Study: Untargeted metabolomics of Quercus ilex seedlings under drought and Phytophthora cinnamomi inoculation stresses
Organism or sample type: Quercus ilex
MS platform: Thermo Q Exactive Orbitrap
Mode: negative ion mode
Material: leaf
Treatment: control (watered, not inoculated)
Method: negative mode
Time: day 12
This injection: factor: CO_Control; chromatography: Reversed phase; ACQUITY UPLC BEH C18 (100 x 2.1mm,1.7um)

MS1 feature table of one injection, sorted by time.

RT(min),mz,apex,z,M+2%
0.57,197.8947,8.7e5,-,-
0.58,111.0086,8.6e6,-,-
0.58,196.8946,7.0e6,-,-
0.58,311.0052,6.7e6,1,-
0.58,103.0036,2.7e6,-,-
0.58,112.9814,1.6e6,-,-
0.58,224.9260,1.5e6,-,-
0.58,314.8955,8.9e5,-,-
0.58,503.0784,8.8e5,-,-
0.58,216.0508,8.4e5,-,-
0.58,387.0094,8.0e5,-,-
0.58,230.9908,2.3e6,-,-
0.58,435.9942,1.8e6,-,-
0.58,216.9185,1.4e6,-,-
0.58,252.9634,1.2e6,-,-
0.58,405.0646,1.2e6,-,-
0.59,347.0590,2.9e6,-,-
0.59,310.9687,1.2e6,-,-
0.59,408.9919,1.1e6,-,-
0.59,377.9886,9.3e5,-,-
0.59,311.0146,3.1e6,1,-
0.60,389.9892,2.0e6,1,-
0.60,259.0432,3.6e6,1,-
0.60,447.9948,1.3e6,1,-
0.61,78.9589,6.0e6,-,-
0.61,335.9782,1.1e6,-,-
0.62,275.0218,2.1e6,-,-
0.62,291.0530,1.5e6,1,-
0.63,112.9813,2.2e6,-,-
0.63,247.0220,1.3e6,-,-
0.65,331.9474,1.6e6,1,-
0.66,389.9530,8.4e5,1,-
0.66,115.0035,7.1e6,-,-
0.66,232.9392,1.8e6,-,-
0.67,210.9623,3.3e6,-,-
0.67,252.9728,1.9e6,-,-
0.67,419.0601,1.3e6,-,-
0.67,231.9309,9.1e5,-,-
0.68,321.0823,3.9e6,1,3
0.69,173.0453,4.8e6,-,-
0.69,271.0223,8.0e5,-,-
0.70,175.0610,2.3e6,-,-
0.70,114.9896,2.1e6,-,-
0.71,219.0508,7.1e6,-,-
0.73,323.0979,8.5e5,-,-
0.74,89.0243,5.0e6,-,-
0.74,379.0644,2.2e6,1,-
0.74,314.9051,9.0e5,-,-
0.74,149.0453,7.8e6,-,-
0.74,78.9589,5.4e6,-,-
0.75,134.0471,1.7e6,1,-
0.75,643.1721,8.8e5,1,-
0.77,113.9887,5.9e6,-,-
0.77,89.0243,5.6e6,-,-
0.81,133.0141,3.3e6,-,-
0.81,113.0246,1.1e6,-,-
0.83,113.9887,5.3e6,-,-
0.83,261.0377,1.2e6,1,-
0.84,89.0244,5.6e6,-,-
0.85,100.9335,3.8e6,-,-
0.85,343.1242,3.2e6,1,-
0.85,297.1188,1.8e6,1,-
0.85,395.0957,1.2e6,1,-
0.86,304.0784,3.1e6,1,4
0.86,144.9233,1.8e6,-,-
0.87,605.1931,5.3e6,1,7
0.87,337.0775,4.3e6,1,-
0.87,355.0304,1.8e6,1,-
0.87,389.0361,9.0e5,1,-
0.87,191.0094,8.7e5,-,-
0.87,147.0298,2.2e6,-,-
0.87,75.0087,1.1e6,-,-
0.87,381.1033,9.3e5,1,-
0.87,164.8998,7.9e5,-,-
0.88,111.0087,5.7e6,-,-
0.89,162.9028,1.2e6,-,-
0.89,323.0770,1.1e6,-,-
0.89,78.9590,4.9e6,-,-
0.89,313.1138,3.9e6,1,-
0.89,100.9335,3.7e6,-,-
0.89,147.0298,2.3e6,-,-
0.89,239.0593,1.1e6,-,-
0.89,365.0850,8.5e5,1,-
0.90,267.1084,8.4e5,-,-
0.91,225.0015,1.5e6,-,-
0.91,172.0614,4.1e6,1,-
0.91,184.9547,1.4e6,-,-
0.91,213.0014,1.1e6,-,-
0.91,302.9449,1.1e6,-,-
0.91,85.0292,9.6e5,-,-
0.91,417.0286,8.4e5,-,-
0.91,294.9931,8.2e5,-,-
0.92,289.9366,5.8e6,-,-
0.92,100.9335,3.3e6,-,-
0.92,87.0085,2.4e6,-,-
0.92,290.9455,1.7e6,1,9
0.92,447.9582,1.3e6,1,-
0.92,217.0160,8.0e5,-,-
0.92,173.0090,3.2e6,-,-
0.92,310.9783,3.1e6,1,-
